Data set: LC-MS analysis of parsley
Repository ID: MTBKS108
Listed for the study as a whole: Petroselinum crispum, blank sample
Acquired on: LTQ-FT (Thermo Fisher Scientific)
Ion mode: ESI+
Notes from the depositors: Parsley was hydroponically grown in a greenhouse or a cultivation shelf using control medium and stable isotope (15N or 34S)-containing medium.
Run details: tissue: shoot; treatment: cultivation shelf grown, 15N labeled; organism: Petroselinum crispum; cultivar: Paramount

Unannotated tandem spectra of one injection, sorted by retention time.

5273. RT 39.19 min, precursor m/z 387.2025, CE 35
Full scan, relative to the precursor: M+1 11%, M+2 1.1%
mzs = np.array([369.177, 359.371, 357.230, 343.198, 341.187, 311.144, 306.261, 281.151, 265.884, 225.047, 214.072, 207.108, 187.097, 163.026])
intensities = np.array([100, 19, 8, 40, 28, 7, 8, 5, 4, 14, 8, 5, 5, 8])

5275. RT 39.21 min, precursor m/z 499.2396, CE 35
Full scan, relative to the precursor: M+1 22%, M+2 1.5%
mzs = np.array([481.130, 465.909, 457.348, 453.727, 443.159, 435.342, 404.335, 400.416, 365.389, 350.852, 337.160, 335.814, 322.242, 280.875])
intensities = np.array([100, 28, 27, 37, 32, 27, 60, 27, 41, 57, 45, 30, 39, 34])

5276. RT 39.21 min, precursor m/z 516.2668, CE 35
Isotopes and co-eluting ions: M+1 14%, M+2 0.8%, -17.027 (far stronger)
mzs = np.array([499.290, 498.330, 480.434, 456.203, 451.407, 428.332, 413.274, 384.177, 364.962, 354.127, 353.064, 311.098, 239.293, 173.968])
intensities = np.array([100, 73, 46, 27, 32, 25, 57, 39, 41, 48, 76, 65, 39, 32])

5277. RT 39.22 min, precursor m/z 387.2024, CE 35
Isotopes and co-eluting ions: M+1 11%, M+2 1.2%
mzs = np.array([378.309, 376.720, 369.285, 362.961, 351.341, 343.316, 341.152, 325.789, 289.174, 285.227, 274.759, 265.307, 225.026, 207.231])
intensities = np.array([15, 21, 100, 15, 14, 56, 17, 18, 7, 14, 8, 7, 33, 24])

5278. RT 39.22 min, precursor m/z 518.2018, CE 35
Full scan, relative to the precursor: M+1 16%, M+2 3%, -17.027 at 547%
mzs = np.array([509.363, 501.267, 500.496, 485.446, 480.254, 471.343, 465.324, 457.542, 433.105, 428.369, 383.223, 366.765, 356.044, 345.119])
intensities = np.array([24, 43, 100, 25, 37, 19, 14, 14, 14, 26, 14, 17, 19, 14])

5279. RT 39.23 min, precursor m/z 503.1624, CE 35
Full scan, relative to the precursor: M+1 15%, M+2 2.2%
mzs = np.array([486.178, 485.224, 479.233, 459.269, 458.164, 455.669, 351.112, 346.423, 312.197, 311.083, 194.088, 181.011])
intensities = np.array([9, 16, 4, 2, 5, 4, 2, 4, 76, 100, 3, 5])

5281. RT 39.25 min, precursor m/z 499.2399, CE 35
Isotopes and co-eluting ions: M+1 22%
mzs = np.array([490.684, 482.304, 473.256, 468.374, 456.086, 446.348, 443.073, 384.292, 338.101, 324.229, 300.100, 144.013])
intensities = np.array([29, 100, 16, 26, 21, 25, 25, 26, 30, 45, 16, 21])

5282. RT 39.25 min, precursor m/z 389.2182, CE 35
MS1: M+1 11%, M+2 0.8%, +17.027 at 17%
mzs = np.array([371.116, 359.209, 356.846, 343.114, 331.795, 321.167, 317.012, 293.360, 238.936, 231.263, 227.140, 215.123, 209.171, 207.062])
intensities = np.array([100, 14, 14, 9, 40, 8, 9, 10, 8, 8, 39, 15, 15, 7])

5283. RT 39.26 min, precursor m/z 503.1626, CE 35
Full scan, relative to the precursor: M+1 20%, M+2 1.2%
mzs = np.array([486.281, 485.357, 459.282, 346.339, 341.276, 312.188, 311.049, 182.123, 180.977])
intensities = np.array([5, 10, 3, 4, 3, 100, 93, 2, 8])

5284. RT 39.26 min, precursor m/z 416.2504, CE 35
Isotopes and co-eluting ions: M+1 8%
mzs = np.array([398.491, 237.067, 195.032])
intensities = np.array([6, 100, 15])

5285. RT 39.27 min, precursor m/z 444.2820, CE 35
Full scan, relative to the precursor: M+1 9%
mzs = np.array([237.122, 195.114])
intensities = np.array([100, 31])

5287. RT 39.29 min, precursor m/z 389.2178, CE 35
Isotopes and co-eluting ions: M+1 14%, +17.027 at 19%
mzs = np.array([379.866, 371.327, 367.087, 361.399, 357.136, 345.161, 331.797, 327.765, 326.755, 317.375, 271.120, 253.997, 227.210, 209.024])
intensities = np.array([13, 100, 11, 10, 21, 11, 22, 10, 9, 13, 16, 11, 55, 26])

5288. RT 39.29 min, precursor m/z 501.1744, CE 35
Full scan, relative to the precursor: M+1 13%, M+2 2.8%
mzs = np.array([483.122, 465.303, 464.483, 457.192, 381.160, 377.259, 351.219, 339.306, 337.228, 335.349, 307.373, 303.354, 289.171, 163.082])
intensities = np.array([100, 8, 7, 8, 24, 7, 75, 20, 26, 14, 7, 9, 17, 11])

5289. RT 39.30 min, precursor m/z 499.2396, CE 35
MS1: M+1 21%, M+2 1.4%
mzs = np.array([482.242, 481.345, 478.296, 477.539, 470.202, 454.432, 368.291, 352.149, 338.118, 324.000, 305.365, 206.239, 146.069, 144.003])
intensities = np.array([100, 40, 49, 36, 39, 39, 47, 34, 42, 40, 28, 33, 30, 62])

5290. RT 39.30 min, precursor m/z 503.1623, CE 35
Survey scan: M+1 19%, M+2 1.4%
mzs = np.array([486.295, 485.455, 467.314, 441.454, 371.152, 360.432, 355.441, 347.302, 346.215, 345.414, 341.362, 312.228, 311.135, 180.924])
intensities = np.array([12, 9, 3, 2, 2, 3, 2, 5, 8, 8, 7, 64, 100, 3])

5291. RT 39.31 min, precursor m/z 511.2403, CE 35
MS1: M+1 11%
mzs = np.array([493.210, 475.543, 467.275, 465.055, 389.120, 388.194, 379.188, 369.061, 349.250, 335.175, 305.241, 286.958, 280.346, 219.064])
intensities = np.array([100, 11, 34, 8, 11, 21, 11, 16, 68, 22, 8, 9, 13, 8])

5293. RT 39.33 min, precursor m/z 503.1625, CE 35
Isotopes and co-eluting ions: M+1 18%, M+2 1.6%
mzs = np.array([485.166, 346.239, 311.099, 310.250, 193.120, 180.979])
intensities = np.array([8, 2, 100, 7, 5, 6])

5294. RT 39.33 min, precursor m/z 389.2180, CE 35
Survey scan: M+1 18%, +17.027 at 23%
mzs = np.array([371.444, 370.833, 366.802, 357.165, 343.174, 331.810, 329.298, 321.048, 304.265, 285.354, 227.150, 215.037, 209.060, 116.906])
intensities = np.array([74, 61, 15, 17, 23, 23, 31, 17, 17, 16, 100, 29, 25, 17])

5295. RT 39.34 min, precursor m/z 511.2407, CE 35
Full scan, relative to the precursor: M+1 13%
mzs = np.array([493.354, 492.385, 491.464, 475.395, 467.407, 430.082, 369.025, 349.359, 295.948, 279.726, 247.108, 206.920, 173.116, 153.056])
intensities = np.array([100, 5, 9, 7, 19, 11, 5, 20, 5, 6, 5, 12, 5, 6])

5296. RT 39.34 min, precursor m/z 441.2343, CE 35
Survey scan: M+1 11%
mzs = np.array([429.341, 423.217, 404.958, 397.182, 395.013, 381.253, 367.985, 361.437, 341.333, 317.274, 309.263, 304.982, 289.132, 287.257])
intensities = np.array([12, 100, 6, 53, 4, 9, 19, 7, 7, 4, 5, 6, 37, 15])

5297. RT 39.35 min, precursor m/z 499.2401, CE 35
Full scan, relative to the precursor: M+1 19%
mzs = np.array([491.225, 482.256, 471.371, 418.155, 378.288, 368.255, 351.310, 338.060, 334.056, 252.165, 218.951, 172.018])
intensities = np.array([13, 100, 15, 12, 15, 19, 20, 12, 16, 13, 16, 14])

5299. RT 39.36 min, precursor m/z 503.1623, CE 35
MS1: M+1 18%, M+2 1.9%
mzs = np.array([485.405, 346.320, 311.118, 310.238, 193.128, 181.043, 161.081])
intensities = np.array([6, 5, 100, 7, 7, 6, 2])

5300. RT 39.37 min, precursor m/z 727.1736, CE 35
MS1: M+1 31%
mzs = np.array([709.232, 698.348, 684.414, 641.155, 566.392, 565.142, 480.069, 479.066, 461.132, 433.402, 359.285, 318.298, 317.225])
intensities = np.array([15, 4, 3, 2, 12, 81, 10, 62, 4, 4, 5, 8, 100])

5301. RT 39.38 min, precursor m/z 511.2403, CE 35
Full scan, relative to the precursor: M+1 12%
mzs = np.array([502.149, 493.355, 467.311, 461.050, 457.368, 451.900, 431.665, 349.222, 336.301, 335.072, 305.117, 263.970, 230.898, 228.044])
intensities = np.array([4, 100, 16, 5, 3, 11, 4, 17, 4, 6, 5, 4, 6, 7])

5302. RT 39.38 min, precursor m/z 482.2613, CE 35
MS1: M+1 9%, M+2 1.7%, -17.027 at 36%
mzs = np.array([466.135, 465.279, 464.295, 455.207, 437.467, 421.134, 419.438, 391.796, 382.335, 341.956, 302.295, 294.969, 253.041, 218.232])
intensities = np.array([12, 15, 58, 8, 9, 9, 8, 22, 100, 9, 27, 12, 9, 9])

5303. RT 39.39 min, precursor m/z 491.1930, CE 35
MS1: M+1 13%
mzs = np.array([475.235, 473.319, 468.393, 455.398, 453.947, 445.259, 411.464, 397.749, 375.410, 368.999, 343.162, 337.365, 256.947, 243.170])
intensities = np.array([7, 100, 6, 23, 9, 14, 8, 13, 8, 7, 14, 7, 11, 6])

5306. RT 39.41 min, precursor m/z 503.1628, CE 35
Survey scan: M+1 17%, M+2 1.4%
mzs = np.array([485.389, 373.020, 346.429, 311.004, 193.094, 180.927, 162.986])
intensities = np.array([4, 2, 3, 100, 11, 6, 3])

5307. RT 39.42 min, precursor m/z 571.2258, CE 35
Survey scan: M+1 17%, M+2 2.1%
mzs = np.array([553.295, 552.472, 550.377, 535.267, 527.332, 522.492, 509.300, 425.009, 424.362, 394.973, 377.108, 359.189, 304.985, 231.057])
intensities = np.array([100, 42, 5, 17, 5, 6, 7, 11, 10, 71, 92, 16, 8, 11])

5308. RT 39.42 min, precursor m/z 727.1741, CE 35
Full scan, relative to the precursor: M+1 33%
mzs = np.array([710.398, 709.326, 691.279, 661.327, 566.190, 565.163, 547.243, 529.218, 480.183, 479.183, 359.126, 318.334, 317.220])
intensities = np.array([2, 16, 2, 2, 10, 100, 3, 3, 8, 71, 13, 7, 95])

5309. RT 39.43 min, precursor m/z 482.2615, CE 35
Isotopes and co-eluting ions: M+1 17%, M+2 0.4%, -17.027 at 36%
mzs = np.array([466.953, 464.442, 442.047, 437.502, 394.203, 382.260, 379.306, 335.227, 320.114, 317.258, 298.277, 290.174, 283.170, 231.186])
intensities = np.array([38, 100, 23, 21, 19, 36, 23, 61, 21, 21, 34, 36, 19, 21])

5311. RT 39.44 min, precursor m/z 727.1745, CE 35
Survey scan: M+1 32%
mzs = np.array([709.297, 708.376, 565.245, 564.629, 547.312, 494.030, 479.133, 461.105, 359.134, 317.161])
intensities = np.array([7, 6, 100, 10, 10, 2, 72, 3, 8, 98])

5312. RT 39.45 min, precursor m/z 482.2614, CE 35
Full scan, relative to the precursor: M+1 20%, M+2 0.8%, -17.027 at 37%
mzs = np.array([466.170, 465.305, 464.420, 452.030, 446.428, 416.277, 405.220, 382.343, 351.118, 342.070, 333.338, 306.197, 290.179, 278.005])
intensities = np.array([19, 20, 78, 35, 21, 15, 16, 100, 22, 16, 73, 22, 15, 15])

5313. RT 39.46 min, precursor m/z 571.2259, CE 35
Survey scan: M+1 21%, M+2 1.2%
mzs = np.array([561.853, 555.250, 553.047, 552.384, 550.549, 545.331, 535.178, 424.815, 407.274, 394.963, 389.187, 377.055, 359.146, 231.010])
intensities = np.array([7, 6, 85, 17, 6, 5, 8, 33, 7, 56, 8, 100, 17, 9])

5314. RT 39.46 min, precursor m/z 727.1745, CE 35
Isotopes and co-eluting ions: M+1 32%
mzs = np.array([709.224, 683.285, 673.268, 641.453, 566.186, 565.127, 547.232, 480.180, 479.135, 461.175, 318.179, 317.123, 302.293])
intensities = np.array([15, 2, 2, 3, 20, 100, 2, 12, 66, 7, 13, 83, 2])

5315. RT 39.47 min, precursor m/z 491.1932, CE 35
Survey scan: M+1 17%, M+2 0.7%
mzs = np.array([473.454, 472.483, 449.545, 447.170, 445.071, 429.228, 425.506, 380.244, 361.252, 323.156, 315.134, 268.225, 242.162, 213.196])
intensities = np.array([100, 69, 23, 18, 21, 20, 24, 22, 40, 21, 19, 17, 18, 23])

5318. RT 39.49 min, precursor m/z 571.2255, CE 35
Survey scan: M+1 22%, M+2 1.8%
mzs = np.array([559.227, 553.264, 552.521, 535.065, 490.180, 437.206, 424.930, 407.040, 394.946, 389.124, 377.005, 373.193, 359.161, 230.903])
intensities = np.array([21, 84, 26, 23, 7, 5, 22, 19, 44, 6, 100, 5, 20, 22])

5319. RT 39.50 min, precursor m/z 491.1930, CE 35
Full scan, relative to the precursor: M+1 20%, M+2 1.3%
mzs = np.array([473.206, 463.439, 455.391, 447.216, 411.276, 361.222, 359.227, 323.175, 317.183, 271.168, 267.863, 243.147, 163.076, 160.871])
intensities = np.array([100, 6, 12, 12, 9, 27, 8, 22, 6, 7, 6, 6, 19, 5])

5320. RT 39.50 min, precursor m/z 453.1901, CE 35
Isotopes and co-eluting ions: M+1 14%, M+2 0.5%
mzs = np.array([409.269, 391.251, 307.152, 289.133, 271.198, 253.156, 145.026])
intensities = np.array([7, 3, 6, 100, 36, 2, 11])

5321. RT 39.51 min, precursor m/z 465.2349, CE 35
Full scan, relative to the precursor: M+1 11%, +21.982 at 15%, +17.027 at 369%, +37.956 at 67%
mzs = np.array([449.861, 447.759, 447.154, 441.945, 429.314, 421.331, 415.678, 405.150, 385.129, 371.900, 361.304, 333.214, 263.086, 239.301])
intensities = np.array([7, 9, 100, 29, 6, 12, 11, 9, 8, 9, 7, 11, 8, 10])

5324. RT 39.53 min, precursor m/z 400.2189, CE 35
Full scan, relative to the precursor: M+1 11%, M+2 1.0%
mzs = np.array([383.009, 382.340, 353.884, 340.011, 332.805, 332.144, 318.847, 318.015, 316.859, 316.144, 295.012, 283.109, 258.838, 250.981])
intensities = np.array([18, 77, 19, 14, 30, 38, 19, 36, 16, 26, 100, 15, 30, 19])

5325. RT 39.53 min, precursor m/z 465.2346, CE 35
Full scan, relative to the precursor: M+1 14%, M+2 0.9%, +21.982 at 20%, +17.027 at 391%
mzs = np.array([451.321, 447.311, 441.793, 432.431, 429.267, 421.082, 420.048, 418.671, 403.493, 401.251, 303.231, 302.047, 301.371, 284.829])
intensities = np.array([26, 100, 21, 13, 11, 21, 11, 10, 26, 14, 24, 30, 32, 11])

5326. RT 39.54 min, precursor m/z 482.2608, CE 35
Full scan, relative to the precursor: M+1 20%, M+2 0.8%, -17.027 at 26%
mzs = np.array([465.368, 450.950, 447.303, 437.326, 401.213, 399.681, 383.314, 347.247, 335.097, 317.323, 303.201, 285.293, 271.272, 243.283])
intensities = np.array([100, 5, 45, 8, 4, 5, 42, 4, 37, 12, 30, 5, 3, 7])

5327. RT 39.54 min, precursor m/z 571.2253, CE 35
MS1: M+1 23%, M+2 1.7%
mzs = np.array([562.207, 554.136, 553.180, 549.594, 539.394, 527.276, 509.309, 490.810, 437.106, 425.929, 395.338, 380.994, 378.179, 377.096])
intensities = np.array([17, 62, 100, 42, 13, 32, 33, 15, 16, 17, 48, 17, 28, 38])

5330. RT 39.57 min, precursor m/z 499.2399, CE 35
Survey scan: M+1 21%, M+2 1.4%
mzs = np.array([481.361, 455.392, 425.423, 420.218, 383.187, 335.157, 334.164, 319.058, 317.173, 307.279, 295.116, 276.886, 268.956, 163.003])
intensities = np.array([100, 28, 33, 21, 22, 62, 38, 27, 48, 22, 23, 19, 21, 45])

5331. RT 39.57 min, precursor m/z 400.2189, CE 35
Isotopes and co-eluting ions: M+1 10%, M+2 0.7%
mzs = np.array([390.383, 381.097, 367.374, 360.749, 355.302, 354.282, 336.190, 324.371, 319.329, 295.083, 277.225, 273.255, 259.216, 251.011])
intensities = np.array([15, 28, 7, 9, 8, 13, 7, 8, 8, 100, 7, 9, 24, 21])

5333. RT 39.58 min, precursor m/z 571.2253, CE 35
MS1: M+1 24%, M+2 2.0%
mzs = np.array([554.117, 553.197, 536.387, 535.175, 505.731, 451.234, 450.304, 396.104, 394.912, 390.219, 378.091, 377.220, 232.226, 231.003])
intensities = np.array([51, 100, 15, 16, 9, 15, 27, 11, 14, 12, 21, 20, 12, 10])

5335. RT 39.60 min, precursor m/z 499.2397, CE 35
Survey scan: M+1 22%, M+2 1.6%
mzs = np.array([481.216, 470.802, 455.111, 453.453, 435.376, 433.702, 425.112, 377.152, 367.173, 343.134, 337.046, 335.280, 315.120, 241.096])
intensities = np.array([100, 7, 17, 9, 8, 5, 6, 5, 5, 11, 5, 19, 13, 10])

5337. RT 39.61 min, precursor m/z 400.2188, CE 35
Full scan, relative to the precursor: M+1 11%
mzs = np.array([391.262, 388.850, 383.994, 382.880, 382.089, 369.687, 334.407, 333.331, 318.971, 318.321, 316.935, 295.033, 176.197, 115.123])
intensities = np.array([19, 8, 17, 43, 100, 8, 15, 16, 8, 19, 23, 91, 8, 9])

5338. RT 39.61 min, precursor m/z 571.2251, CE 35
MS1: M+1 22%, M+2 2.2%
mzs = np.array([554.228, 553.248, 552.079, 546.947, 537.385, 534.982, 506.348, 499.874, 450.326, 395.984, 395.373, 394.747, 378.209, 231.080])
intensities = np.array([22, 100, 14, 11, 11, 11, 13, 11, 40, 9, 10, 24, 15, 9])

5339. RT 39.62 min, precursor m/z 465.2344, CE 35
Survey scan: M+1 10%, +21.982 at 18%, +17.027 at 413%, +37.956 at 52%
mzs = np.array([447.216, 441.838, 424.747, 423.304, 421.357, 417.004, 406.291, 405.364, 403.496, 401.106, 392.097, 343.042, 335.112, 319.238])
intensities = np.array([100, 66, 21, 44, 52, 28, 44, 28, 54, 28, 28, 33, 33, 24])

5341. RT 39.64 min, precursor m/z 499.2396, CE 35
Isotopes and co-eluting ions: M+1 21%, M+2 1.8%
mzs = np.array([493.214, 481.465, 476.855, 463.246, 455.263, 453.318, 437.436, 413.305, 412.307, 343.075, 333.101, 317.099, 284.915, 279.229])
intensities = np.array([21, 100, 29, 28, 47, 17, 15, 16, 19, 30, 23, 18, 23, 16])

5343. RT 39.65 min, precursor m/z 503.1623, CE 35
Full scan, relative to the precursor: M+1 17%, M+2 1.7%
mzs = np.array([485.274, 459.380, 374.231, 312.137, 311.108, 194.078, 193.073, 181.020, 163.002, 162.013, 161.082])
intensities = np.array([2, 14, 2, 59, 100, 8, 17, 12, 3, 3, 4])

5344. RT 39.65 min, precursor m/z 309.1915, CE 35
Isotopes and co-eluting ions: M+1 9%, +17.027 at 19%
mzs = np.array([294.166, 291.068, 281.222, 279.060, 277.286, 263.019, 249.267, 245.141, 213.137, 193.054, 178.988, 164.918, 161.139, 120.879])
intensities = np.array([9, 100, 19, 5, 13, 20, 8, 9, 5, 9, 24, 8, 6, 5])

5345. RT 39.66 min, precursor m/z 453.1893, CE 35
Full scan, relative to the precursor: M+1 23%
mzs = np.array([411.345, 410.308, 392.233, 308.208, 307.157, 291.249, 290.154, 289.176, 273.265, 272.195, 271.150, 254.177, 146.016, 144.998])
intensities = np.array([3, 9, 4, 6, 4, 21, 100, 70, 5, 30, 23, 2, 7, 12])

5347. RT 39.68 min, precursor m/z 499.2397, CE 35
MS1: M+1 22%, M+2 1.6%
mzs = np.array([491.288, 483.319, 482.339, 440.519, 418.241, 408.381, 338.779, 336.199, 316.267, 287.688, 207.171, 183.095, 178.833, 161.090])
intensities = np.array([48, 63, 100, 32, 52, 37, 36, 87, 28, 35, 52, 39, 30, 41])

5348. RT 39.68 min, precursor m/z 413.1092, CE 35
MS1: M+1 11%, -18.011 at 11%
mzs = np.array([395.202, 394.084, 377.411, 369.337, 367.137, 336.337, 327.250, 310.966, 309.246, 307.163, 305.343, 204.936, 201.133, 122.967])
intensities = np.array([100, 32, 7, 17, 31, 8, 34, 9, 64, 24, 10, 7, 6, 9])

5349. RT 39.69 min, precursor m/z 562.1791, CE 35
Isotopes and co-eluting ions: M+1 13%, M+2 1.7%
mzs = np.array([544.286, 543.218, 412.801, 395.012, 381.057, 377.228, 363.081, 359.098, 345.093, 327.112, 231.062])
intensities = np.array([3, 5, 59, 100, 5, 18, 5, 3, 9, 3, 4])

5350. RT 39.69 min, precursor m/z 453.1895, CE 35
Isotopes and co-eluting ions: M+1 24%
mzs = np.array([411.390, 410.191, 392.312, 308.286, 307.181, 291.151, 290.149, 289.169, 273.232, 272.171, 271.151, 254.163, 146.070, 144.985])
intensities = np.array([2, 9, 5, 5, 4, 19, 100, 67, 5, 31, 22, 2, 6, 14])

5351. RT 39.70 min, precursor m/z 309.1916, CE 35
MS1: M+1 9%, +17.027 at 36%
mzs = np.array([294.215, 291.231, 281.326, 277.306, 263.168, 261.176, 249.052, 245.195, 230.959, 203.077, 193.248, 179.071, 165.174, 137.027])
intensities = np.array([17, 100, 12, 17, 48, 9, 11, 6, 8, 10, 8, 20, 7, 6])

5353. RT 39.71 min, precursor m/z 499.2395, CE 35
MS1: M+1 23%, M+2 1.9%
mzs = np.array([490.954, 482.361, 446.059, 442.376, 441.678, 419.939, 411.659, 396.029, 368.186, 340.150, 338.326, 331.796, 183.950, 183.010])
intensities = np.array([29, 100, 29, 28, 40, 29, 25, 32, 37, 33, 50, 30, 34, 92])

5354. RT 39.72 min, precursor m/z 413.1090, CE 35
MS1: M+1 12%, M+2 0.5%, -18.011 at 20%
mzs = np.array([395.385, 384.053, 369.202, 367.315, 359.782, 354.439, 346.341, 327.190, 316.324, 309.184, 292.014, 271.983, 250.894, 200.980])
intensities = np.array([72, 10, 23, 12, 7, 6, 8, 27, 8, 100, 7, 10, 10, 7])

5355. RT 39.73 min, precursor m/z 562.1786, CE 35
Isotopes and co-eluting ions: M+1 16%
mzs = np.array([543.346, 527.106, 412.834, 394.986, 381.085, 377.170, 363.110, 359.084, 345.113, 327.127, 230.947])
intensities = np.array([3, 2, 60, 100, 4, 19, 3, 3, 12, 3, 3])

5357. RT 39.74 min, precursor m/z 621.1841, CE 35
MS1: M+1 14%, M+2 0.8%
mzs = np.array([603.193, 585.263, 567.278, 555.298, 549.253, 537.279, 525.262, 501.197, 483.273])
intensities = np.array([100, 20, 5, 13, 3, 8, 4, 10, 24])

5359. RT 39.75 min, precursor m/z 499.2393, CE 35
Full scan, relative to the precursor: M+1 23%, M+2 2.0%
mzs = np.array([483.432, 482.367, 456.513, 455.459, 443.092, 424.224, 416.402, 339.280, 308.117, 207.099, 201.178, 184.156, 183.055, 160.918])
intensities = np.array([19, 100, 21, 20, 25, 25, 21, 38, 62, 41, 22, 54, 80, 33])

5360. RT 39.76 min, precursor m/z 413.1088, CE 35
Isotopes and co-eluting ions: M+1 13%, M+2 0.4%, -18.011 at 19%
mzs = np.array([403.353, 398.767, 395.260, 384.354, 380.082, 369.296, 352.954, 349.138, 343.082, 309.242, 305.074, 251.278, 205.105, 193.170])
intensities = np.array([7, 7, 81, 5, 8, 33, 5, 6, 5, 100, 5, 10, 15, 9])

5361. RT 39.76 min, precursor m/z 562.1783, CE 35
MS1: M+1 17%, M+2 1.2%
mzs = np.array([543.252, 412.880, 395.009, 381.017, 377.168, 363.091, 359.065, 345.144, 327.186])
intensities = np.array([2, 52, 100, 4, 20, 3, 6, 10, 3])

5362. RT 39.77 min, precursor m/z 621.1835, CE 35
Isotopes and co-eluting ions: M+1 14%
mzs = np.array([603.189, 585.295, 567.292, 555.166, 549.330, 537.244, 525.366, 507.349, 501.173, 483.234])
intensities = np.array([100, 22, 5, 12, 3, 7, 4, 2, 12, 23])

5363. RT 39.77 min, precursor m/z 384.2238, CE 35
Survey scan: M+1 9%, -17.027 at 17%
mzs = np.array([366.949, 366.074, 357.336, 339.127, 235.053, 205.024])
intensities = np.array([16, 9, 3, 5, 2, 100])

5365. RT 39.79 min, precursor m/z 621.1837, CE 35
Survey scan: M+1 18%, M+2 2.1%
mzs = np.array([603.183, 585.275, 567.311, 555.157, 549.368, 537.216, 525.236, 501.284, 483.268])
intensities = np.array([100, 21, 5, 11, 2, 8, 5, 9, 23])

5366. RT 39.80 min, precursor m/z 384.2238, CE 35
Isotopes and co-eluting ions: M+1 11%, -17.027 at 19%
mzs = np.array([367.034, 366.330, 356.657, 341.169, 339.335, 338.187, 321.110, 317.898, 311.953, 291.925, 282.062, 205.097, 159.141, 141.145])
intensities = np.array([10, 16, 2, 2, 6, 4, 3, 4, 2, 2, 2, 100, 7, 2])

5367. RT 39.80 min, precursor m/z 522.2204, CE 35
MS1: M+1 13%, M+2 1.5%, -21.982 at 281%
mzs = np.array([503.968, 475.938, 445.908, 444.127, 398.278, 353.099, 347.391, 346.364, 345.247, 342.778, 326.787, 300.130, 292.923, 274.078])
intensities = np.array([5, 11, 5, 7, 4, 5, 7, 100, 41, 5, 4, 3, 5, 7])

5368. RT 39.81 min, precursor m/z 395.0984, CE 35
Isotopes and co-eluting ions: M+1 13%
mzs = np.array([377.020, 359.155, 351.180, 341.193, 291.008, 289.126, 273.179, 255.062, 231.096, 213.039, 189.062, 186.961, 182.913, 146.925])
intensities = np.array([100, 10, 19, 9, 6, 43, 11, 38, 39, 17, 38, 12, 7, 90])

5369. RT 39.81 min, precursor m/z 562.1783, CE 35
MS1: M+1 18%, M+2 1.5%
mzs = np.array([545.268, 413.925, 412.841, 396.146, 395.000, 381.055, 378.212, 377.054, 363.214, 361.154, 360.069, 359.107, 345.132, 263.143])
intensities = np.array([4, 13, 74, 20, 100, 5, 5, 14, 3, 5, 3, 4, 12, 19])

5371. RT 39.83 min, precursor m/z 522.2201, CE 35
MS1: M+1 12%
mzs = np.array([512.964, 504.798, 504.102, 437.251, 433.820, 360.233, 347.387, 346.412, 345.269, 340.354, 313.276, 311.890, 291.259, 274.228])
intensities = np.array([10, 12, 32, 4, 4, 4, 17, 100, 61, 4, 5, 5, 6, 6])

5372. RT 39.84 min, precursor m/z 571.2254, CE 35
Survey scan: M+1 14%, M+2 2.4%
mzs = np.array([554.398, 553.227, 552.273, 525.335, 485.395, 424.755, 421.152, 406.724, 395.130, 389.116, 377.041, 359.206, 323.141, 231.113])
intensities = np.array([12, 100, 58, 15, 11, 35, 12, 17, 27, 21, 37, 12, 17, 19])

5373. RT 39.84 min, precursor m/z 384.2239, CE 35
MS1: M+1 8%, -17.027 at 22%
mzs = np.array([372.748, 366.906, 366.293, 360.379, 357.278, 356.297, 352.161, 339.217, 321.304, 282.125, 280.044, 271.092, 222.051, 205.077])
intensities = np.array([6, 14, 13, 4, 8, 8, 3, 10, 4, 4, 4, 4, 5, 100])

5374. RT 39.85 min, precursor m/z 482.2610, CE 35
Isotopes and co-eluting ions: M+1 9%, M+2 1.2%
mzs = np.array([471.007, 465.071, 464.428, 446.220, 437.164, 435.464, 434.256, 428.213, 424.091, 395.308, 391.090, 320.368, 170.961])
intensities = np.array([56, 32, 100, 23, 57, 31, 43, 28, 26, 63, 78, 49, 51])

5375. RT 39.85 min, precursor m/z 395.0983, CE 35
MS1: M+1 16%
mzs = np.array([377.294, 359.205, 351.198, 341.283, 297.144, 289.115, 255.089, 231.075, 213.023, 188.997, 186.991, 170.974, 146.982, 126.986])
intensities = np.array([75, 6, 16, 6, 5, 39, 35, 29, 16, 40, 14, 12, 100, 8])

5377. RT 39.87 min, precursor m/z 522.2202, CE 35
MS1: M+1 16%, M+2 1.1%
mzs = np.array([512.764, 504.468, 503.463, 479.295, 468.396, 440.799, 416.144, 397.696, 362.397, 347.145, 346.277, 345.389, 306.361, 274.239])
intensities = np.array([9, 21, 21, 16, 11, 14, 7, 8, 8, 36, 100, 35, 15, 8])

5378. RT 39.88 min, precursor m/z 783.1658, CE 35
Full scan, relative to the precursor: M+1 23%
mzs = np.array([765.346, 577.251, 559.246, 535.222, 517.239, 449.260, 329.173, 287.069])
intensities = np.array([5, 5, 3, 100, 7, 2, 5, 23])

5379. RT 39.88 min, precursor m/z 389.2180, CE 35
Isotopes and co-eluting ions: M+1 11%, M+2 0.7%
mzs = np.array([380.300, 373.322, 372.281, 371.334, 357.247, 353.434, 343.232, 329.113, 327.210, 286.243, 227.057, 215.166, 209.048, 191.127])
intensities = np.array([11, 9, 28, 78, 11, 6, 65, 9, 80, 35, 51, 6, 100, 17])

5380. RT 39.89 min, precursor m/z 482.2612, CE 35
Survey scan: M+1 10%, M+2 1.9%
mzs = np.array([473.156, 464.419, 446.431, 439.114, 438.299, 436.307, 420.746, 416.909, 401.358, 356.688, 334.325, 327.270, 311.242, 190.861])
intensities = np.array([36, 100, 46, 19, 49, 38, 48, 25, 30, 30, 23, 21, 68, 40])

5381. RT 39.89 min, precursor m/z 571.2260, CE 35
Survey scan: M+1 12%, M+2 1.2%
mzs = np.array([562.457, 553.284, 552.515, 542.172, 535.258, 507.735, 490.124, 439.090, 394.805, 391.279, 377.005, 359.293, 323.328, 249.155])
intensities = np.array([38, 100, 54, 13, 22, 12, 12, 12, 13, 17, 28, 11, 13, 25])

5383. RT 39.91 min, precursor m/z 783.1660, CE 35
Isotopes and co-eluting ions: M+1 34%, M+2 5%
mzs = np.array([765.185, 577.141, 559.208, 535.174, 517.236, 449.130, 329.220, 287.108])
intensities = np.array([5, 4, 3, 100, 7, 2, 5, 25])

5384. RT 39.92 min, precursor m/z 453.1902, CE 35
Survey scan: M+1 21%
mzs = np.array([409.299, 391.354, 307.293, 289.091, 271.123, 253.162, 145.084])
intensities = np.array([9, 3, 5, 100, 32, 3, 11])

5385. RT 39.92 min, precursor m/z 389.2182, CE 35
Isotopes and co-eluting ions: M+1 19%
mzs = np.array([373.262, 372.182, 371.273, 357.089, 345.168, 343.291, 327.182, 286.234, 254.800, 226.980, 209.158, 191.161, 163.195, 149.024])
intensities = np.array([5, 9, 23, 4, 7, 25, 22, 12, 3, 45, 100, 23, 3, 6])

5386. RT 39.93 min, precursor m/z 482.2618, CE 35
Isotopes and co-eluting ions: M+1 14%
mzs = np.array([472.829, 468.329, 464.089, 451.970, 437.395, 434.484, 420.240, 379.979, 338.016, 328.002, 313.233, 311.193, 267.065, 174.806])
intensities = np.array([83, 16, 100, 18, 17, 21, 34, 13, 18, 13, 32, 26, 26, 17])

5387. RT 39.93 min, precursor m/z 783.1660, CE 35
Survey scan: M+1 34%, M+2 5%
mzs = np.array([765.175, 577.154, 559.208, 535.181, 517.189, 329.146, 287.135])
intensities = np.array([5, 5, 3, 100, 7, 4, 19])

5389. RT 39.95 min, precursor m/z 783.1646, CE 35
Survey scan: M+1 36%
mzs = np.array([765.192, 577.172, 559.147, 535.176, 517.212, 449.132, 329.257, 287.127])
intensities = np.array([5, 4, 3, 100, 7, 2, 5, 26])

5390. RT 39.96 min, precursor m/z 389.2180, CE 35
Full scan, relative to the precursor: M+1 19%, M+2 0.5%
mzs = np.array([373.156, 372.166, 371.189, 345.174, 343.318, 327.367, 325.015, 314.982, 226.995, 209.079, 191.179, 173.129, 163.096, 149.121])
intensities = np.array([3, 6, 20, 5, 16, 8, 3, 3, 49, 100, 21, 7, 7, 6])

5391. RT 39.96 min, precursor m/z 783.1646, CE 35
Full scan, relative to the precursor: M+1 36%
mzs = np.array([765.216, 577.140, 559.222, 535.188, 517.294, 329.198, 287.165])
intensities = np.array([4, 5, 3, 100, 7, 4, 20])
